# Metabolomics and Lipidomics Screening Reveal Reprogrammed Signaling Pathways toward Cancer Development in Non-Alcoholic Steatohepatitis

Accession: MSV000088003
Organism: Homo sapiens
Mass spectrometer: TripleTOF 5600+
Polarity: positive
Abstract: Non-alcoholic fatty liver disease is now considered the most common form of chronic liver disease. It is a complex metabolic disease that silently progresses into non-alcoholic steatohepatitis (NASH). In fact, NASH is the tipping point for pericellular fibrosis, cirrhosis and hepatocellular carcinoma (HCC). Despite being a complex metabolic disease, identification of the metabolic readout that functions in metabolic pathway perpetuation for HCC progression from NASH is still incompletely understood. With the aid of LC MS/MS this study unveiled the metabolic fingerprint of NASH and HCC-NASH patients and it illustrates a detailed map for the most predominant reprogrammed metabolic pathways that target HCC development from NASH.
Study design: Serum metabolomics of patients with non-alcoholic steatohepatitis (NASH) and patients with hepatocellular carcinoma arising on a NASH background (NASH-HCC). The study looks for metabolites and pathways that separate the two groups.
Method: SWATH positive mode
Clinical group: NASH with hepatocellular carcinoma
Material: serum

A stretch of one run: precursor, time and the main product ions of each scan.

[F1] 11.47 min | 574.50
       MZ Abund [%]
 571.2605        19
 565.2656        17
 563.2666        17
 560.2482        13
 557.2650        24
 556.2575        27
 555.2546       100
 554.2494        14
 553.2577        14
 471.2740        18
 470.2677        88
 454.2921        21
 414.3015        22
 158.9104        15

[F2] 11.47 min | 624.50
       MZ Abund [%]
 612.1832        41
 610.1846        54
 609.3575        56
 608.3484        49
 607.3423        87
 606.3378        40
 606.1904        61
 605.3311       100
 603.3055        34
 602.3099        65
 601.3007        97
 373.2735        44
 357.1787        70
 355.2615        58

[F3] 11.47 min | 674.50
       MZ Abund [%]
 669.3306        28
 668.3254        23
 667.3306       100
 666.3116        21
 665.3081        30
 664.3097        32
 663.2847        31
 661.2525        31
 658.2881        17
 657.2465        20
 653.2869        15
 651.3202        33
 429.0860        17
 215.1262        18

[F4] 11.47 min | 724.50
       MZ Abund [%]
 721.2371        12
 719.3366        11
 718.0872        12
 717.3122        12
 715.3386        11
 714.3646        16
 713.3557        29
 712.3600        34
 711.3599       100
 709.3350        14
 708.3796        12
 707.3233        24
 703.1028        15
 702.1060        12

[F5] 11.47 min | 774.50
       MZ Abund [%]
 772.3526        31
 769.3619        54
 767.3226        43
 763.3240        56
 761.2054        34
 760.0671        32
 759.3572        39
 759.2349        75
 758.3719        39
 758.2261        37
 754.3274        52
 753.3629       100
 752.3637        36
 751.3419        89

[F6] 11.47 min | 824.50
       MZ Abund [%]
 820.4859        12
 819.4855        15
 818.4718        25
 810.3604        12
 806.4429        13
 804.4424        12
 803.4412        14
 801.4017        20
 703.4031        14
 427.2875        17
 344.2079        15
 343.2072       100
 328.2200        33
 215.1370        22

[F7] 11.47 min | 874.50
       MZ Abund [%]
 871.4077        66
 863.3961        69
 862.4514        51
 862.0269        67
 861.1390       100
 859.4170        51
 854.2193        63
 853.4699        51
 851.9399        57
 851.6618        63
 851.2148        51
 658.4221        50
 470.2688        54
 414.3005        77

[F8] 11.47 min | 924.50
       MZ Abund [%]
 922.0530        68
 921.7423        58
 916.4152        86
 915.4276        70
 914.3331        57
 911.2871        62
 909.2722        57
 907.4324        72
 905.3732        67
 903.4841        64
 902.3589        77
 901.6602        57
 900.6328       100
 831.6439        78

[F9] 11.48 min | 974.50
       MZ Abund [%]
 969.4840        54
 968.9326        54
 965.5137        49
 961.4728        86
 957.8070        60
 957.5268        40
 957.4104        46
 955.9232        41
 954.1288        53
 952.5063        38
 901.6432        43
 900.6474        82
 899.6315       100
 414.3052        57

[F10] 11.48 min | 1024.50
       MZ Abund [%]
1011.9510        15
1011.3710        19
1008.4023        15
1005.8932        14
1004.4949        14
1002.4493        13
 990.3202        16
 949.6097        14
 930.5418        18
 802.4585        27
 685.3927        16
 427.2965        18
 343.2068       100
 328.2245        18

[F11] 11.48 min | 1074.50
       MZ Abund [%]
1068.5442        43
1068.2856        33
1067.7906        27
1059.5548        39
1059.2971        46
1059.0509        70
1058.7979        73
1058.5493       100
1058.2953        66
1058.0394        39
1057.7742        33
1055.5487        26
1054.5480        42
 343.2088        29

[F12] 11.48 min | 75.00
       MZ Abund [%]
  72.0804         5
  69.0435        16
  67.0519        10
  61.0397         9
  61.0263         5
  60.0795         7
  60.0480         3
  59.0503       100
  58.0658         8
  56.0499         6
  53.0375         7
  53.0022        10

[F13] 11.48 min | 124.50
       MZ Abund [%]
 122.0953        17
 121.0280        22
 118.0848       100
 100.0736        13
  91.0525        17
  77.0380        16
  73.0635        24
  72.0799        18
  70.0646        12
  65.0378        28
  59.0713        15
  59.0481        33
  58.0647        46
  55.0529        14

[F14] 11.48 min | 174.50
       MZ Abund [%]
 171.1510        36
 163.0378        41
 162.1089        32
 158.0981        32
 157.0915        40
 149.0244       100
 135.0991        50
 133.0983        33
 127.0689        42
  93.0688        34
  91.0520        37
  84.9580        35
  73.0629        38
  70.0633        32

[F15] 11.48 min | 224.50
       MZ Abund [%]
 220.1850        35
 219.1742        24
 217.1085        22
 207.1650        17
 205.1587        83
 177.1303        17
 177.0534        19
 165.0571        22
 159.0667        22
 155.0804        24
 149.0248       100
 119.0860        19
  93.0704        27
  73.0658        20

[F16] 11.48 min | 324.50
       MZ Abund [%]
 321.1397        34
 317.1124        38
 313.1466        43
 308.2190        34
 307.1378        29
 303.2331        32
 302.2304       100
 301.1331        59
 295.2315        34
 275.1022        40
 243.1564        34
 229.0942        26
 201.0539        28
  85.0273        60

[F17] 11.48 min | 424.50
       MZ Abund [%]
 416.3014         9
 415.3051        37
 414.2997       100
 405.2267         5
 340.2721         7
 339.2678        25
 322.2619         6
 321.2597        20
 215.1798         4
 201.1615         5
 177.1265         4
 175.1467         5
 161.1312         5
 158.0816         5

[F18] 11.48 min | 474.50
       MZ Abund [%]
 471.2715        20
 471.1365        20
 470.2659        99
 464.2829        66
 455.3015        28
 454.2918       100
 447.1197        19
 446.1211        28
 445.1180        55
 429.0908        41
 415.3026        58
 414.2993        54
 369.1222        20
 341.0185        65

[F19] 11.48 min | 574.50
       MZ Abund [%]
 571.2407        19
 565.2621        27
 564.2673        17
 560.2437        15
 557.2650        25
 556.2540        33
 555.2526       100
 554.2449        15
 551.2526        16
 471.2703        21
 470.2650        58
 454.2892        15
 449.3381        14
 414.3017        20

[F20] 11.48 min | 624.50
       MZ Abund [%]
 612.1808        44
 611.1839        52
 610.1806        63
 609.3627        71
 607.3331        90
 606.3325        54
 606.1913        60
 605.3364       100
 603.3307        37
 601.2997        90
 373.2744        74
 357.1828        63
 355.2653        71
 355.0713        44

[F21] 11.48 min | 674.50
       MZ Abund [%]
 671.3840        27
 669.3262        34
 668.3467        33
 667.3325       100
 665.3232        28
 664.3053        39
 663.2808        44
 662.2859        47
 661.2639        35
 660.3713        25
 657.3707        38
 653.2864        40
 652.3556        28
 651.2390        30

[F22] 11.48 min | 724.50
       MZ Abund [%]
 718.0738        12
 717.3468        13
 714.3680        18
 713.4352        15
 713.3719        14
 713.3050        18
 712.3585        35
 711.3508       100
 710.4352        17
 710.2766        14
 708.3382        11
 707.3359        24
 704.4188        17
 702.2637        12

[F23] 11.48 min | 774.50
       MZ Abund [%]
 772.3142        49
 771.3564        79
 768.3575       100
 767.3407        70
 762.3957        49
 761.3854        68
 760.2341        55
 760.0665        51
 759.2097        74
 758.2302        74
 753.2826        49
 752.3491        68
 751.3500        79
 735.3097        58

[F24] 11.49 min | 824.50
       MZ Abund [%]
 818.4664        46
 817.4233        18
 816.4352        18
 815.3253        16
 813.4214        16
 809.3293        19
 807.3458        24
 806.4318        23
 802.4547        19
 427.2927        14
 344.2090        16
 343.2074       100
 328.2223        25
 215.1362        20

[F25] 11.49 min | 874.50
       MZ Abund [%]
 872.9453        51
 871.4274        76
 867.4200        62
 865.4630        62
 863.0283        53
 862.4756        51
 861.4467        54
 859.4278       100
 855.0356        63
 854.8386        62
 852.0527        52
 851.4376        56
 414.3064        73
 343.2147        56

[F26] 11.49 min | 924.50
       MZ Abund [%]
 922.4825        49
 922.0344        45
 921.4717        59
 916.4529        43
 915.4343        45
 912.2849        43
 911.4786        59
 909.5600        39
 908.5156        41
 907.4615        61
 906.4766        76
 905.4304       100
 900.6474        70
 645.1418        40

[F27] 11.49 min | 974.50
       MZ Abund [%]
 972.5724        44
 972.4675        52
 968.4873        52
 967.0581        48
 965.5175        48
 964.4850        44
 963.4139        51
 962.5204        50
 959.4915        48
 900.6335        79
 899.6339       100
 644.1598        47
 432.3171        55
 414.2985        50

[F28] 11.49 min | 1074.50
       MZ Abund [%]
1068.7845        36
1068.5370        41
1068.2816        42
1068.0331        31
1059.7997        31
1059.5468        50
1059.2939        63
1059.0476        77
1058.7996        64
1058.5410       100
1058.2883        60
1058.0287        44
1054.7908        32
1054.5449        32

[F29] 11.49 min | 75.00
       MZ Abund [%]
  73.0649         3
  70.0641        18
  69.0445        12
  65.0406         5
  61.0281        12
  60.0811         5
  60.0472        10
  59.0501       100
  58.0668         6
  56.0492         5
  55.0553         7
  53.0393         9
  53.0025        17
  51.0252         5

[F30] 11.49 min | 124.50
       MZ Abund [%]
 122.0960        16
 121.0979        12
 121.0291        14
 120.0793        14
 118.0855       100
 113.1066        12
 107.0711        11
  91.0529        12
  73.0633        35
  70.0633        12
  65.0382        29
  59.0485        31
  58.0646        51
  55.0526        12
